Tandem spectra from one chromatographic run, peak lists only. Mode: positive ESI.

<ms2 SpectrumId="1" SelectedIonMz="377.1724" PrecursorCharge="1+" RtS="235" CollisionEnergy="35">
<m_z>212.094</m_z>
<ab>100</ab>
</ms2>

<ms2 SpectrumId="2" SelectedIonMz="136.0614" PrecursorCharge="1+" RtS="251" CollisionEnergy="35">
<m_z>119.035 136.062</m_z>
<ab>1 100</ab>
</ms2>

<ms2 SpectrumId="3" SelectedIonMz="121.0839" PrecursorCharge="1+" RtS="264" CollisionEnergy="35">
<m_z>54.457 71.189 85.463 87.613 100.025 118.035</m_z>
<ab>13 16 15 16 85 100</ab>
</ms2>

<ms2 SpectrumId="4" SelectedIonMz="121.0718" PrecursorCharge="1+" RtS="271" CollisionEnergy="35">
<m_z>61.040</m_z>
<ab>100</ab>
</ms2>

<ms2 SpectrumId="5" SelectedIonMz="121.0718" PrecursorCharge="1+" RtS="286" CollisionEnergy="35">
<m_z>61.040 63.045 100.025 118.035</m_z>
<ab>22 25 85 100</ab>
</ms2>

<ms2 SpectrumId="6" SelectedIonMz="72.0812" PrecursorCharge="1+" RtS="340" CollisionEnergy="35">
<m_z>53.039 55.055 56.050 57.058 72.081</m_z>
<ab>3 7 3 27 100</ab>
</ms2>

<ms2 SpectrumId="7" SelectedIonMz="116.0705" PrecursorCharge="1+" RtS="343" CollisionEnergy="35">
<m_z>70.066 116.071</m_z>
<ab>100 47</ab>
</ms2>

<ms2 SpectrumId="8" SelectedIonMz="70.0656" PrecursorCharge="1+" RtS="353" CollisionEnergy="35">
<m_z>68.050 70.066</m_z>
<ab>2 100</ab>
</ms2>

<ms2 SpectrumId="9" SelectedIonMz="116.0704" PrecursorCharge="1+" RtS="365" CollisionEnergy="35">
<m_z>70.066 116.071</m_z>
<ab>100 43</ab>
</ms2>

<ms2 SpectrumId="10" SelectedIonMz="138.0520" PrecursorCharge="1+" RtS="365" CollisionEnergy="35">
<m_z>94.065 110.060 124.864 138.054</m_z>
<ab>2 3 1 100</ab>
</ms2>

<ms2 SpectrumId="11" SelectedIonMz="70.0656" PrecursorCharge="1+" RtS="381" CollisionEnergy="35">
<m_z>68.050 70.066</m_z>
<ab>1 100</ab>
</ms2>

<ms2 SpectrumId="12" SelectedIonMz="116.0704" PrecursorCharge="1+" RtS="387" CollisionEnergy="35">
<m_z>70.066 116.071</m_z>
<ab>100 47</ab>
</ms2>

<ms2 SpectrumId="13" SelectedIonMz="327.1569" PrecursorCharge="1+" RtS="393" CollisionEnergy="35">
<m_z>212.094</m_z>
<ab>100</ab>
</ms2>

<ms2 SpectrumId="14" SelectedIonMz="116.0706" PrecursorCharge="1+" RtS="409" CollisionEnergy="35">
<m_z>70.066 116.071</m_z>
<ab>100 47</ab>
</ms2>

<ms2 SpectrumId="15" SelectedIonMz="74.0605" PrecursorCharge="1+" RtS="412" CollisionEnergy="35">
<m_z>56.050 57.034 74.060</m_z>
<ab>41 21 100</ab>
</ms2>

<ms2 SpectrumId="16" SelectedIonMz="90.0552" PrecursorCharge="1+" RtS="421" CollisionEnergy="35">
<m_z>72.081 90.055</m_z>
<ab>40 100</ab>
</ms2>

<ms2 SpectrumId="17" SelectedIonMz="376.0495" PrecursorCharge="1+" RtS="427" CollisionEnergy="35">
<m_z>126.022</m_z>
<ab>100</ab>
</ms2>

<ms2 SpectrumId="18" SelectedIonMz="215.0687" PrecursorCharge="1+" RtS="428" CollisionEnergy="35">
<m_z>90.055 126.022</m_z>
<ab>100 22</ab>
</ms2>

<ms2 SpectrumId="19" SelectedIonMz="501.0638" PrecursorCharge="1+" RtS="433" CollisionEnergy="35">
<m_z>126.022 251.036</m_z>
<ab>100 5</ab>
</ms2>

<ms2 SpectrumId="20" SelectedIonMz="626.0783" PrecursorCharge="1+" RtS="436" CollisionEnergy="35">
<m_z>126.022 251.036</m_z>
<ab>100 29</ab>
</ms2>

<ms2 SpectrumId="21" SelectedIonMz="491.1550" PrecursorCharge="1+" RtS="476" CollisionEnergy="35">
<m_z>86.097 184.073</m_z>
<ab>5 100</ab>
</ms2>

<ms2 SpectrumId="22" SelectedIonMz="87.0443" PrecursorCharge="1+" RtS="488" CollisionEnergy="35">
<m_z>50.899 69.034 69.053 70.037 87.044</m_z>
<ab>1 1 1 23 100</ab>
</ms2>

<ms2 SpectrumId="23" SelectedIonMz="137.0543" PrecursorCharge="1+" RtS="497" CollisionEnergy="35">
<m_z>82.046 91.004 117.015 120.047</m_z>
<ab>100 81 90 97</ab>
</ms2>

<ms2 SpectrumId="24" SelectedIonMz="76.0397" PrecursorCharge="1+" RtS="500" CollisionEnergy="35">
<m_z>52.912 56.619 58.066 76.040</m_z>
<ab>15 15 29 100</ab>
</ms2>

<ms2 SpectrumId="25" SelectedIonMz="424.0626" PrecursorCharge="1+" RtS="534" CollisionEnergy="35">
<m_z>142.026</m_z>
<ab>100</ab>
</ms2>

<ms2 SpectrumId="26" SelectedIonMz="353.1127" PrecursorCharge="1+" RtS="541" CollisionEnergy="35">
<m_z>212.042 212.094</m_z>
<ab>2 100</ab>
</ms2>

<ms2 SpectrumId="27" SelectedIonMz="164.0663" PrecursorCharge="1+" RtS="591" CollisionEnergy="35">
<m_z>51.071 54.918 87.045 118.086 120.081 124.087</m_z>
<ab>33 33 39 60 98 100</ab>
</ms2>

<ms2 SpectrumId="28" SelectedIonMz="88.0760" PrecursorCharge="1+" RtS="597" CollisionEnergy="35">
<m_z>72.081</m_z>
<ab>100</ab>
</ms2>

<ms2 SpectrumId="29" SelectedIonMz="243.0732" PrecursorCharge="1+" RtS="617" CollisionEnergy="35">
<m_z>66.904 84.045 88.040 128.070 134.045 183.855 198.991</m_z>
<ab>32 38 63 35 100 33 34</ab>
</ms2>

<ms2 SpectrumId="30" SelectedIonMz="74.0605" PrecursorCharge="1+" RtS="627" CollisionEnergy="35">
<m_z>54.207 58.066 60.587 66.398 68.346</m_z>
<ab>58 100 59 68 63</ab>
</ms2>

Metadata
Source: Mus musculus
Mass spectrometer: Thermo Q Exactive Orbitrap
Study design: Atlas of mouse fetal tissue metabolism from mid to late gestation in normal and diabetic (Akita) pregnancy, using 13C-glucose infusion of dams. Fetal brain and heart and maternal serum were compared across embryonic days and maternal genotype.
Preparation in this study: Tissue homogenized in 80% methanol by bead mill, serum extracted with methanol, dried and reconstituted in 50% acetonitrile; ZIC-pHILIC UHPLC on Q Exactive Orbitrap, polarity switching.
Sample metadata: genotype: wild type dam; time: embryonic day 15; treatment: 13C-glucose infusion of dam for 3 hours; material: fetal brain; health: normal pregnancy (euglycemic)
Title: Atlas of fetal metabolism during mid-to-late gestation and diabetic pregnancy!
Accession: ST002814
